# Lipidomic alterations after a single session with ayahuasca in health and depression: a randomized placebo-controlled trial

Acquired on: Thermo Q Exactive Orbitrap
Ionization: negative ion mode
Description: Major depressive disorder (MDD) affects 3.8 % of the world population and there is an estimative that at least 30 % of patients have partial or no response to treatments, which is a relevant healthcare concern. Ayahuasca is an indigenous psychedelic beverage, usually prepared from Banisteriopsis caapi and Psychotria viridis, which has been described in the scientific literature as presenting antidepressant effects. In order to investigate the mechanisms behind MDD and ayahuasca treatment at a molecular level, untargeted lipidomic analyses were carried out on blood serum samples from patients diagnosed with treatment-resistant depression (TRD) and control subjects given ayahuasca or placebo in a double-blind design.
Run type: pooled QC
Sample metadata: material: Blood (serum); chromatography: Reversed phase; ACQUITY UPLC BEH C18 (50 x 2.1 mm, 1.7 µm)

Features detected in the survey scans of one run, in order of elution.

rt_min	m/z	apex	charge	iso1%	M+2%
12.24	257.212	4.8e5	-	-	-
12.24	387.166	3.8e5	-	-	-
12.24	340.294	3.0e5	-	-	-
12.24	477.234	2.4e5	-	-	-
12.24	173.004	2.2e5	-	-	-
12.25	429.213	4.6e5	-	-	-
12.25	561.326	3.8e5	-	-	-
12.25	355.212	2.6e5	-	-	-
12.25	149.061	2.5e5	-	-	-
12.25	439.379	2.2e5	-	-	-
12.26	283.155	4.0e5	-	-	-
12.26	319.176	3.5e5	-	-	-
12.26	320.110	2.6e5	-	-	-
12.26	397.224	2.1e5	-	-	-
12.28	311.127	3.1e5	-	-	-
12.28	186.031	2.6e5	-	-	-
12.28	203.093	2.2e5	-	-	-
12.28	621.001	2.2e5	-	-	-
12.29	475.255	4.7e5	-	-	-
12.29	187.134	4.4e5	-	-	-
12.29	509.353	3.7e5	-	-	-
12.29	339.158	3.3e5	-	-	-
12.29	253.144	3.2e5	-	-	-
12.29	369.168	2.8e5	-	-	-
12.29	137.061	2.4e5	-	-	-
12.29	392.156	2.2e5	-	-	-
12.29	197.118	2.1e5	-	-	-
12.30	311.150	2.6e5	-	-	-
12.30	118.918	2.3e5	-	-	-
12.30	425.195	2.0e5	-	-	-
12.31	285.171	3.9e5	-	-	-
12.31	305.176	3.8e5	-	-	-
12.31	283.228	3.7e5	-	-	-
12.31	243.087	3.6e5	-	-	-
12.31	447.271	2.9e5	-	-	-
12.31	365.236	2.7e5	-	-	-
12.31	343.249	2.7e5	-	-	-
12.31	287.044	2.3e5	-	-	-
12.32	269.176	3.6e5	-	-	-
12.32	387.275	2.3e5	-	-	-
12.33	245.139	3.5e5	-	-	-
12.33	766.539	3.0e5	-	-	-
12.33	341.206	2.6e5	-	-	-
12.33	501.307	2.5e5	-	-	-
12.33	214.109	2.2e5	-	-	-
12.33	475.175	2.1e5	-	-	-
12.33	353.270	2.1e5	-	-	-
12.33	525.247	2.1e5	-	-	-
12.35	327.191	4.3e5	-	-	-
12.35	489.233	2.5e5	-	-	-
12.35	225.927	2.3e5	-	-	-
12.35	459.223	2.2e5	-	-	-
12.35	591.318	2.0e5	-	-	-
12.36	495.442	3.8e5	-	-	-
12.36	133.992	3.8e5	-	-	-
12.36	200.174	3.7e5	-	-	-
12.36	591.572	3.3e5	-	-	-
12.36	409.332	2.7e5	-	-	-
12.36	381.132	2.5e5	-	-	-
12.36	150.002	2.4e5	-	-	-
12.36	245.176	2.4e5	-	-	-
12.36	777.616	2.1e5	-	-	-
12.36	247.119	2.1e5	-	-	-
12.36	411.215	2.1e5	-	-	-
12.36	131.071	2.1e5	-	-	-
12.37	271.155	3.1e5	-	-	-
12.37	216.994	2.8e5	-	-	-
12.37	125.043	2.7e5	-	-	-
12.38	266.151	4.1e5	-	-	-
12.38	139.076	3.2e5	-	-	-
12.38	234.976	3.0e5	-	-	-
12.38	536.271	2.9e5	-	-	-
12.38	279.100	2.4e5	-	-	-
12.38	145.087	2.0e5	-	-	-
12.39	135.045	2.4e5	-	-	-
12.39	261.171	2.3e5	-	-	-
12.39	818.591	1.8e5	-	-	-
12.41	285.134	4.5e5	-	-	-
12.41	243.196	2.4e5	-	-	-
12.41	337.205	2.2e5	-	-	-
12.41	452.214	2.1e5	-	-	-
12.41	407.148	2.1e5	-	-	-
12.42	487.291	3.0e5	-	-	-
12.42	127.040	2.8e5	-	-	-
12.42	241.071	2.6e5	-	-	-
12.42	209.067	2.4e5	-	-	-
12.43	385.260	2.6e5	-	-	-
12.43	397.200	2.3e5	-	-	-
12.43	353.013	2.3e5	-	-	-
12.43	341.306	2.2e5	-	-	-
12.43	387.239	2.2e5	-	-	-
12.43	221.155	2.2e5	-	-	-
12.43	144.111	1.9e5	-	-	-
12.44	184.098	4.1e5	-	-	-
12.44	216.992	3.5e5	-	-	-
12.44	418.215	2.9e5	-	-	-
12.44	396.187	2.1e5	-	-	-
12.45	159.103	2.7e5	-	-	-
12.45	371.244	2.3e5	-	-	-
12.45	594.313	2.1e5	-	-	-
12.45	328.184	2.0e5	-	-	-
12.47	195.103	2.3e5	-	-	-
12.47	187.061	2.1e5	-	-	-
12.48	450.198	3.6e5	-	-	-
12.48	325.142	3.1e5	-	-	-
12.48	320.110	2.5e5	-	-	-
12.48	477.270	2.3e5	-	-	-
12.48	122.033	2.3e5	-	-	-
12.48	261.171	2.1e5	-	-	-
12.48	141.053	1.9e5	-	-	-
12.49	110.976	3.5e5	-	-	-
12.49	353.306	2.7e5	-	-	-
12.49	382.341	2.6e5	-	-	-
12.49	255.088	2.5e5	-	-	-
12.49	427.234	2.3e5	-	-	-
12.49	432.951	2.1e5	-	-	-
12.50	353.173	3.1e5	-	-	-
12.50	469.158	2.5e5	-	-	-
12.50	313.275	2.0e5	-	-	-
12.50	112.077	1.9e5	-	-	-
12.51	284.990	2.8e5	-	-	-
12.51	438.198	2.7e5	-	-	-
12.51	423.421	2.4e5	-	-	-
12.51	297.170	2.3e5	-	-	-
12.51	468.308	2.2e5	-	-	-
12.51	369.264	2.2e5	-	-	-
12.51	317.124	2.1e5	-	-	-
12.51	492.209	1.9e5	-	-	-
12.52	337.142	3.0e5	-	-	-
12.54	519.149	3.7e5	-	-	-
12.54	387.166	2.8e5	-	-	-
12.54	203.983	2.8e5	-	-	-
12.54	381.132	2.6e5	-	-	-
12.54	375.995	2.6e5	-	-	-
12.54	287.045	2.5e5	-	-	-
12.54	347.208	2.4e5	-	-	-
12.54	145.087	2.1e5	-	-	-
12.54	406.271	2.0e5	-	-	-
12.54	118.918	2.0e5	-	-	-
12.54	211.059	1.8e5	-	-	-
12.55	231.124	3.2e5	-	-	-
12.55	369.168	3.0e5	-	-	-
12.55	169.051	3.0e5	-	-	-
12.55	325.106	2.8e5	-	-	-
12.55	355.176	2.5e5	-	-	-
12.55	233.103	2.5e5	-	-	-
12.55	166.087	2.5e5	-	-	-
12.55	380.157	2.4e5	-	-	-
12.55	431.265	2.4e5	-	-	-
12.55	309.153	2.1e5	-	-	-
12.56	411.179	4.2e5	-	-	-
12.56	489.191	3.0e5	-	-	-
12.56	422.205	2.6e5	-	-	-
12.56	283.118	2.5e5	-	-	-
12.56	421.163	2.4e5	-	-	-
12.56	397.199	2.1e5	-	-	-
12.56	465.987	2.1e5	-	-	-
12.56	397.245	1.8e5	-	-	-
12.57	211.134	4.6e5	-	-	-
12.57	357.156	3.4e5	-	-	-
12.57	621.001	3.2e5	-	-	-
12.57	203.093	2.1e5	-	-	-
12.57	503.250	1.8e5	-	-	-
12.58	327.218	3.4e5	-	-	-
12.58	217.014	2.9e5	-	-	-
12.58	496.240	2.6e5	-	-	-
12.58	399.275	2.4e5	-	-	-
12.58	135.045	2.4e5	-	-	-
12.58	323.126	2.3e5	-	-	-
12.58	529.301	2.0e5	-	-	-
12.58	501.270	2.0e5	-	-	-
12.58	215.010	1.8e5	-	-	-
12.58	591.572	1.7e5	-	-	-
12.60	209.969	4.8e5	-	-	-
12.60	441.018	4.7e5	-	-	-
12.60	311.127	4.0e5	-	-	-
12.60	465.226	3.4e5	-	-	-
12.60	425.276	3.4e5	-	-	-
12.60	383.143	3.4e5	-	-	-
12.60	452.214	2.7e5	-	-	-
12.60	352.213	2.1e5	-	-	-
12.60	533.296	2.1e5	-	-	-
12.60	144.111	2.0e5	-	-	-
12.61	459.327	3.0e5	-	-	-
12.61	208.016	2.7e5	-	-	-
12.61	269.103	2.5e5	-	-	-
12.61	283.228	2.3e5	-	-	-
12.61	216.994	2.2e5	-	-	-
12.61	282.252	2.0e5	-	-	-
12.61	358.962	1.9e5	-	-	-
12.62	494.224	3.9e5	-	-	-
12.62	377.967	2.6e5	-	-	-
12.63	126.905	3.2e5	-	-	-
12.63	297.135	2.9e5	-	-	-
12.63	487.255	2.7e5	-	-	-
12.65	492.245	2.4e5	-	-	-
12.65	425.159	1.9e5	-	-	-
12.66	267.124	2.7e5	-	-	-
12.66	311.150	2.6e5	-	-	-
12.66	475.175	2.5e5	-	-	-
12.66	257.240	2.4e5	-	-	-
12.66	284.990	2.2e5	-	-	-
12.66	270.216	2.0e5	-	-	-
12.66	385.223	2.0e5	-	-	-
12.66	129.031	1.8e5	-	-	-
12.67	229.144	4.4e5	-	-	-
12.68	137.027	5.1e5	-	-	-
12.68	214.153	2.6e5	-	-	-
12.69	445.208	2.6e5	-	-	-
12.69	357.156	2.3e5	-	-	-
12.69	131.071	1.9e5	-	-	-
12.69	451.379	1.9e5	-	-	-
12.69	594.313	1.9e5	-	-	-
12.70	395.148	1.9e5	-	-	-
12.72	351.122	4.9e5	-	-	-
12.72	125.097	2.7e5	-	-	-
12.72	353.216	2.1e5	-	-	-
12.72	419.265	2.1e5	-	-	-
12.72	118.918	2.1e5	-	-	-
12.72	302.999	2.0e5	-	-	-
12.72	351.252	1.8e5	-	-	-
12.73	381.168	3.6e5	-	-	-
12.73	495.442	2.9e5	-	-	-
12.73	311.150	2.5e5	-	-	-
12.74	289.129	4.8e5	-	-	-
12.74	392.156	3.1e5	-	-	-
12.74	211.098	2.5e5	-	-	-
12.74	279.164	2.5e5	-	-	-
12.74	341.206	2.4e5	-	-	-
12.74	297.207	2.1e5	-	-	-
12.75	403.270	2.3e5	-	-	-
12.75	509.353	2.3e5	-	-	-
12.75	591.318	1.9e5	-	-	-
12.75	207.066	1.8e5	-	-	-
12.76	313.175	3.1e5	-	-	-
12.76	508.239	2.9e5	-	-	-
12.76	314.169	2.3e5	-	-	-
12.76	343.212	2.2e5	-	-	-
12.76	145.087	2.0e5	-	-	-
12.78	127.040	2.8e5	-	-	-
12.78	323.090	2.2e5	-	-	-
12.78	467.374	1.9e5	-	-	-
12.79	341.137	3.7e5	-	-	-
12.79	313.202	2.5e5	-	-	-
12.79	531.317	2.1e5	-	-	-
12.80	415.174	2.2e5	-	-	-
12.80	201.150	2.2e5	-	-	-
12.80	471.259	2.2e5	-	-	-
12.80	293.116	2.1e5	-	-	-
12.80	367.117	1.6e5	-	-	-
12.81	343.037	2.7e5	-	-	-
12.81	295.131	2.6e5	-	-	-
12.81	135.045	2.3e5	-	-	-
12.81	297.111	2.3e5	-	-	-
12.82	231.124	2.4e5	-	-	-
12.82	421.163	2.2e5	-	-	-
12.82	339.121	2.1e5	-	-	-
12.82	567.293	2.0e5	-	-	-
12.82	329.197	1.9e5	-	-	-
12.82	385.223	1.7e5	-	-	-
12.84	367.153	3.9e5	-	-	-
12.84	108.996	3.6e5	-	-	-
12.84	286.003	2.8e5	-	-	-
12.84	425.159	2.7e5	-	-	-
12.84	131.071	2.2e5	-	-	-
12.84	380.157	2.2e5	-	-	-
12.84	408.151	1.9e5	-	-	-
12.84	280.979	1.8e5	-	-	-
12.84	422.302	1.7e5	-	-	-
12.85	279.100	3.2e5	-	-	-
12.85	360.017	2.9e5	-	-	-
12.85	144.111	2.6e5	-	-	-
12.85	243.196	2.0e5	-	-	-
12.85	411.215	1.8e5	-	-	-
12.86	478.229	3.1e5	-	-	-
12.86	351.158	2.5e5	-	-	-
12.86	214.109	2.0e5	-	-	-
12.87	509.253	3.6e5	-	-	-
12.87	321.111	3.3e5	-	-	-
12.87	425.195	2.8e5	-	-	-
12.87	234.976	2.7e5	-	-	-
12.87	355.135	2.6e5	-	-	-
12.87	525.247	2.6e5	-	-	-
12.87	356.171	2.2e5	-	-	-
12.87	411.161	2.1e5	-	-	-
12.87	343.212	1.9e5	-	-	-
12.88	396.146	4.5e5	-	-	-
12.88	116.921	3.9e5	-	-	-
12.88	467.206	3.5e5	-	-	-
12.88	323.127	3.2e5	-	-	-
12.88	287.994	3.1e5	-	-	-
12.88	156.981	2.6e5	-	-	-
12.88	552.266	2.5e5	-	-	-
12.88	438.198	2.5e5	-	-	-
12.88	286.969	2.2e5	-	-	-
12.88	465.190	2.1e5	-	-	-
12.88	125.061	1.8e5	-	-	-
12.90	307.095	5.0e5	-	-	-
12.90	349.142	3.7e5	-	-	-
12.90	295.095	3.6e5	-	-	-
12.90	353.173	3.1e5	-	-	-
12.90	469.221	2.8e5	-	-	-
12.90	439.210	2.4e5	-	-	-
12.91	337.142	3.3e5	-	-	-
12.91	293.080	2.8e5	-	-	-
12.91	457.245	2.4e5	-	-	-
12.91	153.023	1.7e5	-	-	-
12.92	424.180	3.1e5	-	-	-
12.92	751.568	3.1e5	-	-	-
12.92	363.122	2.5e5	-	-	-
12.92	127.040	2.5e5	-	-	-
12.92	269.103	2.2e5	-	-	-
12.92	453.190	2.0e5	-	-	-
12.93	253.085	2.6e5	-	-	-
12.93	381.205	2.6e5	-	-	-
12.93	200.905	2.6e5	-	-	-
12.93	216.994	2.4e5	-	-	-
12.93	487.254	2.4e5	-	-	-
12.93	464.214	2.4e5	-	-	-
12.93	325.106	2.1e5	-	-	-
12.94	397.200	2.9e5	-	-	-
12.94	355.285	2.7e5	-	-	-
12.94	179.956	2.6e5	-	-	-
12.94	380.157	2.2e5	-	-	-
12.94	335.236	2.0e5	-	-	-
12.94	401.181	1.9e5	-	-	-
12.94	371.244	1.8e5	-	-	-
12.94	233.103	1.7e5	-	-	-
12.96	155.911	4.3e5	-	-	-
12.96	410.163	4.2e5	-	-	-
12.96	206.975	3.7e5	-	-	-
12.96	355.153	2.7e5	-	-	-
12.96	435.215	2.6e5	-	-	-
12.96	391.153	2.3e5	-	-	-
12.96	267.124	2.1e5	-	-	-
12.96	297.135	2.0e5	-	-	-
12.96	152.937	1.9e5	-	-	-
12.96	355.212	1.6e5	-	-	-
12.97	178.978	4.9e5	-	-	-
12.97	353.137	4.8e5	-	-	-
12.97	383.143	4.6e5	-	-	-
12.97	423.179	4.4e5	-	-	-
12.97	309.111	4.3e5	-	-	-
12.97	451.211	4.0e5	-	-	-
12.97	232.912	4.0e5	-	-	-
12.97	197.930	3.5e5	-	-	-
12.97	391.198	2.4e5	-	-	-
12.97	327.218	2.1e5	-	-	-
12.97	525.247	2.1e5	-	-	-
12.98	519.149	2.7e5	-	-	-
12.98	355.112	2.3e5	-	-	-
12.98	417.322	2.2e5	-	-	-
12.98	357.156	2.2e5	-	-	-
12.98	473.239	2.1e5	-	-	-
12.98	516.302	2.1e5	-	-	-
12.99	173.886	4.5e5	-	-	-
12.99	369.128	4.1e5	-	-	-
12.99	335.127	3.7e5	-	-	-
12.99	407.148	2.5e5	-	-	-
12.99	157.908	2.5e5	-	-	-
12.99	337.106	2.5e5	-	-	-
12.99	144.111	2.5e5	-	-	-
12.99	503.286	2.4e5	-	-	-
12.99	395.166	2.1e5	-	-	-
12.99	517.300	1.9e5	-	-	-
13.00	496.240	2.4e5	-	-	-
13.00	395.148	2.3e5	-	-	-
13.00	495.237	2.2e5	-	-	-
13.00	561.288	2.1e5	-	-	-
13.00	455.242	1.9e5	-	-	-
13.00	141.092	1.7e5	-	-	-
13.01	395.184	3.3e5	-	-	-
13.01	377.173	2.1e5	-	-	-
13.01	453.226	2.0e5	-	-	-
13.01	101.061	1.8e5	-	-	-
13.01	339.121	1.8e5	-	-	-
13.03	437.195	3.4e5	-	-	-
13.03	397.162	3.4e5	-	-	-
13.03	449.195	2.8e5	-	-	-
13.03	420.187	2.6e5	-	-	-
13.03	144.870	2.6e5	-	-	-
13.03	341.160	2.3e5	-	-	-
13.03	213.113	2.3e5	-	-	-
13.03	486.309	2.3e5	-	-	-
13.03	247.119	2.1e5	-	-	-
13.03	465.190	2.0e5	-	-	-
13.03	495.442	1.9e5	-	-	-
13.04	134.895	4.9e5	-	-	-
13.04	289.166	2.2e5	-	-	-
13.05	222.952	4.3e5	-	-	-
13.05	489.248	4.1e5	-	-	-
13.05	339.158	3.1e5	-	-	-
13.05	255.088	2.8e5	-	-	-
13.05	182.950	2.6e5	-	-	-
13.05	751.568	2.3e5	-	-	-
13.05	447.223	2.1e5	-	-	-
13.05	457.280	2.0e5	-	-	-
13.06	187.061	3.4e5	-	-	-
13.06	509.252	3.3e5	-	-	-
13.06	259.082	3.1e5	-	-	-
